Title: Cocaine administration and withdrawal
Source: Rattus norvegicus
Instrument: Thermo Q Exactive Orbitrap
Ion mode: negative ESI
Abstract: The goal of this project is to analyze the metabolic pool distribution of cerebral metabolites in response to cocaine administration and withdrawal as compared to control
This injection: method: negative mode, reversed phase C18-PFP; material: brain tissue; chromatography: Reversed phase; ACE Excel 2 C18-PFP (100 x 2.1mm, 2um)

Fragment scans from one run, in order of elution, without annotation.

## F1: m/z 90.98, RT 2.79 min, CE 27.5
90.97 100
89.04 3
74.92 1
71.03 7
58.93 5

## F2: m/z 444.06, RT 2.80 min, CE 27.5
427.94 6
427.05 55
426.19 100
425.25 6
409.14 4
400.10 25
399.10 5
385.18 6
370.90 3
309.09 7
304.08 73
287.18 4
231.12 4
192.06 5

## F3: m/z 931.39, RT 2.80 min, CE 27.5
914.46 42
913.40 100
896.46 6
895.31 13
869.31 3
711.44 5
710.29 10
666.29 3

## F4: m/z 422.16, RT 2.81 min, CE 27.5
406.13 15
405.05 100
379.21 3
378.07 17
334.12 5

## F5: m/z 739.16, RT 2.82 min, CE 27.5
730.00 68
721.95 13
721.15 100
717.52 6
716.91 8
711.27 3
710.34 9
708.94 19
708.05 97
699.94 4
699.14 28
674.69 5
666.42 4
665.63 5
646.06 11
637.68 4
636.83 4
615.20 3

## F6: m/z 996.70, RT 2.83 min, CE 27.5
987.52 4
979.23 39
978.44 27
975.70 3
974.78 15
972.82 5
969.66 4
966.62 16
965.82 100
956.69 7
943.81 4
805.19 6
554.47 4

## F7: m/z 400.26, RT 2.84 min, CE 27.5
384.12 5
383.11 100
382.10 4
207.02 37
192.06 75
189.95 18

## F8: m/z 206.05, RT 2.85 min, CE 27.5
161.99 100

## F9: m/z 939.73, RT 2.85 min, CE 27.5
930.45 23
923.10 5
922.47 23
921.58 67
918.67 4
917.46 26
909.23 100
908.46 96
901.14 3
900.19 5
899.34 6
896.09 4
894.34 3
886.68 3
829.68 3
748.07 14
681.53 4
680.36 7

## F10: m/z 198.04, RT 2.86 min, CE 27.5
180.93 100

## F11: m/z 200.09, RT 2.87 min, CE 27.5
182.89 100
181.92 34

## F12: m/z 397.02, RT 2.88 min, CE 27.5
198.15 100
181.06 3

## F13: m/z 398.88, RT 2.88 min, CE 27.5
200.04 21
198.96 76
198.01 100

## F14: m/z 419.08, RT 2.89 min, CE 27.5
401.20 10
377.24 3
376.13 4
285.16 3
199.07 5
197.94 100
180.97 16

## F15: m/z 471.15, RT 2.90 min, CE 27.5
454.08 100
453.15 43
436.14 6
410.14 4
398.25 6

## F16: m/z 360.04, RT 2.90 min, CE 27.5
341.99 3
312.13 48
300.07 6
270.06 100
197.99 22

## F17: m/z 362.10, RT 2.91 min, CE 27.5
344.07 6
343.01 3
314.03 60
313.09 30
312.19 4
302.12 5
272.01 100
271.08 49
270.15 16
200.07 24
199.04 7
198.02 6

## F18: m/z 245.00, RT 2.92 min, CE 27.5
201.05 100

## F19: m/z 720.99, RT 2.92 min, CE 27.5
359.98 100
312.10 10
269.96 23

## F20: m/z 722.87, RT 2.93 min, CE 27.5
361.01 27
360.03 100
312.04 12
294.01 3
271.13 3
270.01 25

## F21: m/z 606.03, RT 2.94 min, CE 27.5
360.05 100
312.15 7
269.96 15
198.10 12

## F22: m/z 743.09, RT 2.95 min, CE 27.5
654.14 8
653.01 100
582.19 6
581.12 57
563.17 10
491.16 10
419.07 4
360.09 8
292.12 6
270.03 7

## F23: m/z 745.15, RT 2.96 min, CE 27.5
655.07 100
654.08 45
653.32 6
633.49 5
583.09 51
582.12 20
581.02 6
565.15 11
563.96 8
546.11 6
493.19 6
486.21 8
456.13 4
384.16 9
360.15 3
292.01 4
270.07 5

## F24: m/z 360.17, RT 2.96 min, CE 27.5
341.97 6
324.06 6
311.99 39
299.99 4
270.06 100
198.00 22

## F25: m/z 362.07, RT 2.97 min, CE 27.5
343.93 9
342.98 5
326.02 7
325.13 4
314.16 38
313.11 22
312.17 3
302.04 5
300.82 4
272.07 100
271.05 52
269.99 13
200.01 23
199.00 7
198.00 6

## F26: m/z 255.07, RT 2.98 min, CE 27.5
255.10 9
241.12 17
240.09 100
213.10 4
212.03 28
211.05 3

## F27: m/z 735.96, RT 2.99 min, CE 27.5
625.11 7
624.38 13
623.58 4
360.05 100
312.02 8
269.97 20

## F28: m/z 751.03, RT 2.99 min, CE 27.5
375.17 100
255.06 38

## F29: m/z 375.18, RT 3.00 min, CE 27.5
255.06 100
241.19 5

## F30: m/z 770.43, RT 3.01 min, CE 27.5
753.34 26
752.36 91
695.44 16
658.78 8
657.50 10
656.40 28
650.07 7
622.34 11
621.35 31
600.48 15
599.39 30
581.38 6
543.37 26
542.30 100
529.36 11
528.37 38
525.30 8
524.32 7
510.39 6
494.46 6
493.41 38
486.33 5
472.36 6
471.40 17
468.32 6
454.28 8
453.29 5
428.38 8
415.44 5
414.46 5
394.12 7
393.11 13
372.50 5
358.26 13
354.33 5
300.92 6

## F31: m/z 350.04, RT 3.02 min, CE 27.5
331.97 4
306.09 100

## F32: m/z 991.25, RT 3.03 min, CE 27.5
981.97 10
977.58 7
976.67 100
975.94 39
974.07 24
973.20 32
968.07 10
967.33 49
958.60 6
932.35 4
906.30 4
885.55 7
877.01 10
837.28 7
828.70 6
483.39 6
482.32 29

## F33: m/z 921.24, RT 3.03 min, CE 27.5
912.56 5
911.92 13
904.66 8
903.71 27
902.67 10
899.10 10
897.92 10
897.07 13
891.09 24
890.16 91
881.29 3
810.49 27
809.69 100
788.28 7
787.38 6

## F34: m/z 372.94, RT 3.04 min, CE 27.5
356.07 5
355.03 8
285.10 11
283.05 20
257.18 8
255.02 67
243.11 10
241.07 100

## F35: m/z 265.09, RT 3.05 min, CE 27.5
222.91 4
205.94 12
194.95 10
193.98 100
151.96 4

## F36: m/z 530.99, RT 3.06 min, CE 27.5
265.10 100

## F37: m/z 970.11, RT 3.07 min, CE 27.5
953.61 7
952.63 100
951.94 54
917.45 4
787.05 6
786.15 41
777.14 15
746.66 5
745.83 6
737.97 4
737.22 29
349.34 6

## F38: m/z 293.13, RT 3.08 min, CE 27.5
250.12 12
249.03 100

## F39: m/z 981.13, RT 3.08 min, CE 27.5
972.10 18
964.46 18
963.45 76
961.91 6
959.61 4
958.07 8
951.43 4
950.18 6
937.77 5
936.84 8
935.71 4
928.45 6
916.12 8
899.49 7
881.48 17
876.42 4
870.03 7
859.73 6
829.03 4
824.58 5
823.88 4
805.92 7
803.32 5
802.49 19
797.90 23
797.04 100
788.27 16
757.64 8
748.48 31
747.73 16
745.37 11
691.32 5
684.60 7
683.62 22
675.36 15
349.26 35

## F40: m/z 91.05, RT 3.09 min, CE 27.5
90.94 100
89.09 3
70.98 6
58.97 7
